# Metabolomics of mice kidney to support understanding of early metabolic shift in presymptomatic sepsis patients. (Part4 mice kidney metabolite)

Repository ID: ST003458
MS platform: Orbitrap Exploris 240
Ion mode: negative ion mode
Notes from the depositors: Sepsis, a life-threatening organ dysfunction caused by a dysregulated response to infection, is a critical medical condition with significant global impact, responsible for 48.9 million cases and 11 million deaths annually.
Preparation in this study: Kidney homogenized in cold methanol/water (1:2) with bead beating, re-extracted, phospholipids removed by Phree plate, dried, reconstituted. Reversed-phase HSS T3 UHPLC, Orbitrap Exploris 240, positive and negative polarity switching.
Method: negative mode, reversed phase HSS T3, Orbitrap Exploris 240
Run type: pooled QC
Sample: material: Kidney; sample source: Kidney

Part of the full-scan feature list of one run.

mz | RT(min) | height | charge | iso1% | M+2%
543.257 | 8.81 | 6.1e5 | 1 | 46 | -
536.170 | 8.81 | 5.3e5 | - | - | -
540.234 | 8.82 | 8.4e5 | 1 | 36 | -
625.223 | 8.82 | 5.4e5 | 1 | 36 | 34
309.174 | 8.83 | 6.6e6 | 1 | 15 | 32
721.487 | 8.83 | 1.4e6 | 1 | 41 | -
546.199 | 8.84 | 8.3e5 | - | - | -
145.931 | 8.90 | 2.8e6 | - | - | -
100.934 | 8.93 | 4.6e6 | - | - | -
129.936 | 8.93 | 1.5e6 | 1 | 2 | 4
127.870 | 8.93 | 8.6e5 | - | - | -
532.020 | 8.94 | 2.4e6 | 1 | 39 | 21
521.991 | 8.94 | 1.1e6 | 1 | 39 | 52
311.169 | 8.95 | 4.0e6 | 1 | 18 | 4
353.200 | 9.05 | 1.8e6 | 1 | 20 | 5
436.132 | 9.08 | 7.4e5 | 1 | 22 | 35
446.161 | 9.08 | 6.9e5 | 1 | 25 | -
421.227 | 9.16 | 3.7e6 | 1 | 23 | 3
68.996 | 9.17 | 1.4e6 | - | - | -
397.227 | 9.17 | 1.1e6 | 1 | 20 | -
441.253 | 9.26 | 7.2e5 | 1 | 26 | -
68.996 | 9.27 | 1.6e6 | - | - | -
293.179 | 9.40 | 1.5e6 | 1 | 14 | -
325.184 | 9.42 | 4.6e6 | 1 | 19 | 4
68.996 | 9.42 | 1.5e6 | - | - | -
145.931 | 9.53 | 2.8e6 | - | - | -
145.931 | 9.60 | 2.8e6 | - | - | -
68.996 | 9.63 | 1.5e6 | - | - | -
145.931 | 9.71 | 2.4e6 | - | - | -
100.934 | 9.86 | 3.8e6 | - | - | -
145.931 | 9.96 | 2.6e6 | - | - | -
339.200 | 10.00 | 1.9e6 | 1 | 20 | 4
68.996 | 10.04 | 1.4e6 | - | - | -
100.934 | 10.10 | 3.3e6 | - | - | -
145.931 | 10.21 | 3.1e6 | - | - | -
100.934 | 10.21 | 2.4e6 | - | - | -
145.931 | 10.32 | 2.5e6 | - | - | -
100.934 | 10.35 | 5.0e6 | - | - | -
68.996 | 10.60 | 1.2e6 | - | - | -
145.931 | 10.63 | 4.6e6 | - | - | -
145.931 | 10.65 | 3.1e6 | - | - | -
145.931 | 10.76 | 4.0e6 | - | - | -
135.902 | 10.76 | 2.9e6 | - | - | -
125.873 | 10.76 | 1.5e6 | - | - | -
145.931 | 10.84 | 2.4e6 | 1 | 7 | 3
100.934 | 10.86 | 3.0e7 | - | - | -
200.859 | 10.86 | 9.2e6 | - | - | -
144.923 | 10.86 | 7.8e6 | - | - | -
529.802 | 10.86 | 5.4e6 | - | - | -
352.853 | 10.86 | 5.1e6 | - | - | -
101.934 | 10.86 | 3.4e6 | - | - | -
129.936 | 10.86 | 3.2e6 | 1 | 2 | 4
177.957 | 10.86 | 2.7e6 | - | - | -
115.921 | 10.86 | 2.4e6 | - | - | -
515.823 | 10.86 | 1.9e6 | - | - | -
132.923 | 10.86 | 1.6e6 | - | - | -
98.939 | 10.86 | 1.5e6 | - | - | -
338.874 | 10.86 | 1.5e6 | - | - | -
500.785 | 10.86 | 1.1e6 | - | - | -
527.807 | 10.86 | 1.0e6 | - | - | -
130.944 | 10.86 | 1.0e6 | - | - | -
116.929 | 10.86 | 1.0e6 | - | - | -
101.941 | 10.86 | 1.0e6 | 1 | 6 | -
183.856 | 10.86 | 1.0e6 | - | - | -
85.947 | 10.86 | 9.8e5 | - | - | -
212.911 | 10.86 | 9.7e5 | - | - | -
145.924 | 10.86 | 9.6e5 | - | - | -
102.932 | 10.86 | 9.0e5 | - | - | -
158.939 | 10.86 | 7.8e5 | - | - | -
350.858 | 10.86 | 6.6e5 | - | - | -
134.895 | 10.86 | 6.6e5 | 1 | 10 | 29
99.926 | 10.86 | 6.3e5 | - | - | -
201.867 | 10.86 | 5.3e5 | - | - | -
235.827 | 10.86 | 5.3e5 | - | - | -
100.934 | 10.92 | 1.9e6 | - | - | -
100.934 | 11.01 | 3.6e6 | - | - | -
145.931 | 11.01 | 2.6e6 | - | - | -
68.996 | 11.07 | 1.3e6 | - | - | -
100.934 | 11.12 | 2.0e6 | - | - | -
100.934 | 11.19 | 3.4e6 | - | - | -
100.934 | 11.35 | 3.6e6 | - | - | -
145.931 | 11.40 | 2.5e6 | - | - | -
100.934 | 11.51 | 3.0e6 | - | - | -
100.934 | 11.63 | 2.1e6 | - | - | -
145.931 | 11.68 | 2.8e6 | - | - | -
112.986 | 11.68 | 2.7e6 | - | - | -
100.934 | 11.69 | 4.0e6 | - | - | -
100.934 | 11.83 | 3.9e6 | - | - | -
145.931 | 11.88 | 3.2e6 | - | - | -
145.931 | 11.96 | 2.4e6 | - | - | -
100.934 | 12.01 | 2.9e6 | - | - | -
145.931 | 12.07 | 2.5e6 | - | - | -
100.934 | 12.18 | 3.0e6 | - | - | -
145.931 | 12.22 | 2.3e6 | - | - | -
145.931 | 12.27 | 2.4e6 | - | - | -
100.934 | 12.33 | 4.2e6 | - | - | -
200.859 | 12.33 | 2.3e6 | - | - | -
352.853 | 12.33 | 8.0e5 | - | - | -
145.931 | 12.46 | 4.1e6 | - | - | -
200.859 | 12.46 | 3.5e6 | - | - | -
352.853 | 12.46 | 1.1e6 | - | - | -
201.859 | 12.46 | 7.8e5 | - | - | -
212.911 | 12.46 | 5.9e5 | - | - | -
100.934 | 12.88 | 7.8e6 | - | - | -
145.931 | 12.88 | 3.0e6 | - | - | -
200.859 | 12.88 | 8.3e5 | - | - | -
125.873 | 12.91 | 1.5e6 | - | - | -
100.934 | 13.02 | 3.6e6 | - | - | -
145.931 | 13.02 | 3.0e6 | - | - | -
112.986 | 13.03 | 2.5e6 | - | - | -
145.931 | 13.07 | 3.6e6 | - | - | -
100.934 | 13.07 | 3.1e6 | - | - | -
135.902 | 13.07 | 2.6e6 | - | - | -
125.873 | 13.11 | 1.4e6 | - | - | -
100.934 | 13.18 | 3.7e6 | - | - | -
145.931 | 13.19 | 2.6e6 | - | - | -
112.986 | 13.24 | 2.5e6 | - | - | -
100.934 | 13.31 | 2.6e7 | - | - | -
200.859 | 13.31 | 9.6e6 | - | - | -
144.923 | 13.31 | 6.7e6 | - | - | -
529.802 | 13.31 | 5.7e6 | - | - | -
352.853 | 13.31 | 3.3e6 | - | - | -
101.934 | 13.31 | 3.2e6 | 1 | 4 | -
132.923 | 13.31 | 2.1e6 | - | - | -
515.823 | 13.31 | 2.0e6 | - | - | -
202.079 | 13.31 | 1.4e6 | 1 | 16 | -
660.709 | 13.31 | 1.3e6 | - | - | -
98.939 | 13.31 | 1.3e6 | - | - | -
500.785 | 13.31 | 1.2e6 | - | - | -
116.929 | 13.31 | 1.1e6 | - | - | -
527.807 | 13.31 | 1.0e6 | - | - | -
338.874 | 13.31 | 9.9e5 | - | - | -
130.944 | 13.31 | 9.1e5 | - | - | -
158.939 | 13.31 | 8.5e5 | - | - | -
145.924 | 13.31 | 7.8e5 | - | - | -
212.911 | 13.31 | 7.7e5 | - | - | -
102.932 | 13.31 | 6.9e5 | - | - | -
201.867 | 13.31 | 6.2e5 | - | - | -
145.931 | 13.32 | 5.6e6 | - | - | -
101.934 | 13.33 | 2.4e6 | 1 | 5 | -
173.926 | 13.33 | 1.1e6 | - | - | -
183.856 | 13.33 | 1.1e6 | - | - | -
85.947 | 13.33 | 9.1e5 | - | - | -
199.851 | 13.33 | 6.3e5 | 1 | 24 | -
99.926 | 13.33 | 6.2e5 | - | - | -
134.895 | 13.33 | 5.5e5 | 1 | 17 | 28
100.934 | 13.36 | 1.4e7 | - | - | -
145.931 | 13.37 | 4.7e6 | - | - | -
135.902 | 13.37 | 2.7e6 | 1 | 1 | -
100.934 | 13.44 | 2.0e6 | - | - | -
145.931 | 13.45 | 2.4e6 | - | - | -
100.934 | 13.52 | 3.2e6 | - | - | -
145.931 | 13.52 | 2.4e6 | - | - | -
100.934 | 13.84 | 3.0e6 | - | - | -
145.931 | 13.84 | 2.6e6 | - | - | -
112.986 | 13.84 | 2.5e6 | - | - | -
145.931 | 13.94 | 2.3e6 | - | - | -
100.934 | 14.02 | 3.6e6 | - | - | -
100.934 | 14.16 | 3.3e6 | - | - | -
145.931 | 14.16 | 3.1e6 | - | - | -
100.934 | 14.25 | 1.4e7 | - | - | -
200.859 | 14.25 | 5.8e6 | - | - | -
144.923 | 14.25 | 4.4e6 | - | - | -
352.853 | 14.25 | 2.4e6 | - | - | -
529.802 | 14.25 | 1.7e6 | - | - | -
101.934 | 14.25 | 1.4e6 | 1 | 7 | -
201.859 | 14.25 | 1.4e6 | - | - | -
115.921 | 14.25 | 9.5e5 | - | - | -
183.856 | 14.25 | 7.7e5 | - | - | -
212.911 | 14.25 | 7.3e5 | - | - | -
98.939 | 14.25 | 6.9e5 | - | - | -
515.823 | 14.25 | 6.1e5 | - | - | -
338.874 | 14.25 | 6.1e5 | - | - | -
145.924 | 14.25 | 5.3e5 | 1 | 7 | -
145.931 | 14.28 | 5.1e6 | - | - | -
135.902 | 14.28 | 3.1e6 | - | - | -
125.873 | 14.28 | 1.6e6 | - | - | -
200.859 | 14.37 | 2.6e6 | - | - | -
529.802 | 14.37 | 1.5e6 | - | - | -
352.853 | 14.37 | 1.4e6 | - | - | -
201.859 | 14.37 | 5.7e5 | - | - | -
183.856 | 14.37 | 5.4e5 | - | - | -
98.939 | 14.37 | 5.4e5 | - | - | -
515.823 | 14.37 | 5.3e5 | - | - | -
112.986 | 14.45 | 2.9e6 | - | - | -
68.996 | 14.46 | 1.5e6 | - | - | -
352.853 | 14.50 | 5.7e5 | - | - | -
100.934 | 14.51 | 5.9e6 | - | - | -
412.192 | 14.51 | 1.0e6 | 1 | 31 | 6
145.931 | 14.68 | 2.4e6 | - | - | -
100.934 | 14.69 | 3.6e6 | - | - | -
100.934 | 14.74 | 2.3e6 | - | - | -
145.931 | 14.78 | 2.5e6 | - | - | -
112.986 | 14.82 | 2.4e6 | - | - | -
100.934 | 14.84 | 3.7e6 | - | - | -
100.934 | 14.89 | 2.5e6 | - | - | -
